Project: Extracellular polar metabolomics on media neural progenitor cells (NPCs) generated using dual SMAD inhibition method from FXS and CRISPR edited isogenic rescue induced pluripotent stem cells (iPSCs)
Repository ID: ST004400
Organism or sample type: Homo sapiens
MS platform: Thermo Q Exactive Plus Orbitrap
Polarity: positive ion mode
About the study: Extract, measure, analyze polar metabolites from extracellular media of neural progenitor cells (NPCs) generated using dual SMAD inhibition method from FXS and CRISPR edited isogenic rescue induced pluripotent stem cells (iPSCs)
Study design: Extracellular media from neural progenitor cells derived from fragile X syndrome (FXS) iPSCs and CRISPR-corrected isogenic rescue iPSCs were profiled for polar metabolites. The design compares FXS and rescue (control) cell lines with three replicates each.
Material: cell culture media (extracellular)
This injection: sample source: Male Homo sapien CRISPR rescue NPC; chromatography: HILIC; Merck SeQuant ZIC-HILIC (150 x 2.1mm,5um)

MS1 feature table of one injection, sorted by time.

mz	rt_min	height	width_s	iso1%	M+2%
203.223	12.98	7.8e4	24	-	-
95.086	12.98	6.1e4	32	-	-
393.182	12.98	5.5e4	16	-	-
81.070	12.98	3.6e4	6	-	-
238.114	13.01	2.2e5	24	-	-
391.052	13.01	1.8e5	29	-	-
253.096	13.01	1.6e5	29	-	-
393.194	13.01	1.6e5	19	-	-
168.138	13.01	5.5e4	48	-	-
163.086	13.01	5.4e4	53	-	-
186.076	13.01	4.9e4	16	-	-
279.101	13.01	4.7e4	62	-	-
179.090	13.03	2.7e5	23	-	-
371.200	13.03	1.2e5	16	-	-
523.341	13.03	7.9e4	13	-	-
208.165	13.03	6.9e4	61	-	-
215.157	13.03	5.5e4	48	-	-
240.112	13.03	5.3e4	13	-	-
188.139	13.03	4.9e4	26	-	-
241.179	13.03	3.8e4	14	-	-
292.197	13.06	2.0e5	24	-	-
387.177	13.06	9.9e4	16	-	-
368.195	13.06	8.2e4	16	-	-
213.171	13.06	6.7e4	84	-	-
415.176	13.06	6.1e4	16	-	-
157.145	13.06	4.9e4	22	-	-
145.108	13.06	3.9e4	13	-	-
175.131	13.08	2.5e5	19	-	-
175.104	13.08	2.5e5	26	-	-
175.136	13.08	2.1e5	11	-	-
254.092	13.08	2.1e5	26	-	-
175.094	13.08	1.7e5	19	-	-
175.044	13.08	1.5e5	17	-	-
91.055	13.08	1.3e5	29	-	-
175.195	13.08	1.1e5	11	-	-
175.146	13.08	7.9e4	16	-	-
180.074	13.08	6.9e4	24	-	-
201.134	13.08	6.8e4	20	-	-
194.128	13.08	6.2e4	10	-	-
149.096	13.08	5.0e4	32	-	-
174.149	13.08	5.0e4	19	-	-
198.080	13.08	4.8e4	10	-	-
150.055	13.08	4.0e4	10	-	-
157.108	13.10	4.9e5	24	-	-
175.143	13.10	2.0e5	24	-	-
175.097	13.10	1.7e5	19	-	-
565.164	13.10	6.7e4	13	-	-
210.113	13.10	5.2e4	29	-	-
116.082	13.10	5.1e4	22	-	-
180.138	13.10	5.0e4	52	-	-
122.060	13.10	4.4e4	10	-	-
131.129	13.13	3.8e5	23	-	-
175.129	13.13	3.7e5	26	-	-
113.090	13.13	2.3e5	37	-	-
231.181	13.13	5.8e4	87	-	-
150.091	13.13	4.8e4	33	-	-
213.074	13.15	8.9e4	26	-	-
248.196	13.15	6.2e4	53	-	-
142.050	13.15	5.1e4	98	-	-
160.116	13.15	4.9e4	19	-	-
270.109	13.15	4.8e4	10	-	-
147.149	13.15	4.7e4	12	-	-
229.118	13.15	4.6e4	49	-	-
105.066	13.15	4.3e4	12	-	-
101.116	13.18	5.6e4	16	-	-
148.144	13.18	5.5e4	66	-	-
113.084	13.18	5.3e4	14	-	-
509.022	13.20	8.1e4	24	-	-
120.081	13.20	6.8e4	124	-	-
143.118	13.20	6.1e4	13	-	-
373.055	13.20	5.4e4	9	-	-
171.153	13.20	4.4e4	10	-	-
185.128	13.20	4.0e4	7	-	-
130.123	13.22	4.8e4	12	-	-
168.102	13.22	4.6e4	27	-	-
128.143	13.22	3.9e4	10	-	-
154.108	13.25	1.6e5	20	-	-
158.117	13.25	4.5e4	51	-	-
229.166	13.27	3.3e5	32	-	-
247.176	13.27	1.5e5	27	-	-
233.967	13.27	3.8e4	9	-	-
269.211	13.30	4.9e4	26	-	-
164.070	13.30	4.5e4	27	-	-
73.077	13.30	4.2e4	16	-	-
175.090	13.32	5.4e4	20	-	-
184.073	13.32	3.1e4	13	-	-
107.070	13.37	3.7e4	9	-	-
192.170	13.37	3.1e4	19	-	-
126.103	13.39	3.0e5	12	-	-
210.112	13.39	7.6e4	72	-	-
206.024	13.39	5.5e4	26	-	-
277.061	13.39	5.3e4	22	-	-
117.066	13.39	4.4e4	46	-	-
95.086	13.39	3.7e4	13	-	-
239.149	13.42	1.5e5	38	-	-
206.140	13.42	1.1e5	40	-	-
88.073	13.42	1.1e5	54	-	-
118.082	13.42	1.0e5	29	-	-
142.134	13.42	5.4e4	116	-	-
194.092	13.42	4.5e4	27	-	-
209.139	13.42	4.2e4	12	-	-
178.035	13.42	4.1e4	12	-	-
139.098	13.42	4.0e4	16	-	-
205.086	13.42	3.8e4	17	-	-
147.084	13.44	4.9e4	13	-	-
215.102	13.44	4.7e4	19	-	-
147.149	13.44	3.8e4	17	-	-
179.139	13.46	3.3e4	12	-	-
171.076	13.49	4.4e4	64	-	-
126.077	13.49	3.2e4	13	-	-
157.028	13.49	2.9e4	19	-	-
208.165	13.51	5.2e4	59	-	-
378.900	13.51	4.4e4	13	-	-
249.101	13.51	3.4e4	13	-	-
91.054	13.54	8.7e4	17	-	-
193.122	13.56	4.2e4	36	-	-
142.105	13.58	6.2e4	362	-	-
137.107	13.58	4.6e4	106	-	-
128.143	13.58	4.3e4	72	-	-
160.116	13.58	3.9e4	9	-	-
162.102	13.58	3.8e4	27	-	-
126.103	13.61	3.2e5	23	-	-
212.139	13.61	8.2e4	97	-	-
128.082	13.61	7.8e4	62	-	-
73.077	13.61	4.0e4	12	-	-
206.067	13.61	3.1e4	6	-	-
197.008	13.61	3.0e4	9	-	-
298.902	13.63	5.0e4	43	-	-
365.206	13.63	3.8e4	30	-	-
90.080	13.63	3.5e4	10	-	-
116.118	13.66	5.0e4	123	-	-
163.144	13.66	4.2e4	96	-	-
203.223	13.66	3.3e4	14	-	-
179.081	13.68	3.8e4	13	-	-
161.071	13.68	3.4e4	23	-	-
209.092	13.68	3.4e4	12	-	-
454.869	13.71	4.2e4	16	-	-
154.123	13.71	3.5e4	22	-	-
178.035	13.73	3.6e4	25	-	-
130.134	13.73	3.6e4	22	-	-
268.089	13.73	3.0e4	7	-	-
164.930	13.75	4.6e4	90	-	-
91.054	13.78	9.9e4	12	-	-
194.129	13.78	8.7e4	42	-	-
150.091	13.78	4.4e4	14	-	-
75.058	13.78	4.0e4	51	-	-
346.981	13.78	4.0e4	30	-	-
123.060	13.80	4.8e4	10	-	-
147.149	13.80	3.9e4	13	-	-
118.083	13.83	9.8e4	13	-	-
122.006	13.83	5.0e4	178	-	-
186.076	13.83	3.8e4	30	-	-
136.067	13.83	3.5e4	7	-	-
170.117	13.85	3.8e4	20	-	-
150.027	13.85	3.4e4	19	-	-
168.102	13.85	3.2e4	10	-	-
164.082	13.85	3.2e4	14	-	-
179.081	13.87	4.2e4	25	-	-
105.110	13.87	3.5e4	23	-	-
178.072	13.90	3.8e4	69	-	-
109.101	13.92	4.0e4	13	-	-
134.071	13.92	3.4e4	22	-	-
201.160	13.92	3.4e4	9	-	-
132.113	13.92	3.2e4	19	-	-
90.080	13.92	3.0e4	9	-	-
194.093	13.95	4.1e4	81	-	-
147.076	13.97	3.0e5	6	-	-
383.217	13.97	4.8e4	110	-	-
191.081	13.97	4.0e4	30	-	-
174.112	13.97	3.3e4	36	-	-
186.112	13.99	3.7e4	29	-	-
205.086	14.02	3.7e4	13	-	-
163.075	14.02	3.2e4	13	-	-
145.019	14.02	2.9e4	7	-	-
91.055	14.04	1.0e5	16	-	-
185.165	14.04	4.6e4	72	-	-
213.094	14.04	4.1e4	30	-	-
113.060	14.04	3.2e4	12	-	-
297.960	14.07	4.1e4	14	-	-
118.082	14.09	8.8e4	94	-	-
74.095	14.09	6.8e4	62	-	-
217.950	14.09	4.4e4	49	-	-
212.084	14.09	4.2e4	17	-	-
123.059	14.09	4.1e4	6	-	-
268.089	14.09	4.0e4	114	-	-
365.206	14.09	3.9e4	35	-	-
73.077	14.12	4.6e4	16	-	-
207.017	14.12	4.2e4	39	-	-
158.117	14.12	3.6e4	23	-	-
122.060	14.12	3.3e4	25	-	-
206.024	14.14	5.3e4	62	-	-
140.997	14.14	4.0e4	16	-	-
278.903	14.14	3.5e4	27	-	-
165.067	14.14	3.4e4	16	-	-
81.070	14.14	3.3e4	13	-	-
126.103	14.16	3.3e5	16	-	-
156.042	14.16	8.5e4	97	-	-
201.160	14.16	4.8e4	16	-	-
179.154	14.16	4.2e4	10	-	-
157.028	14.16	3.9e4	51	-	-
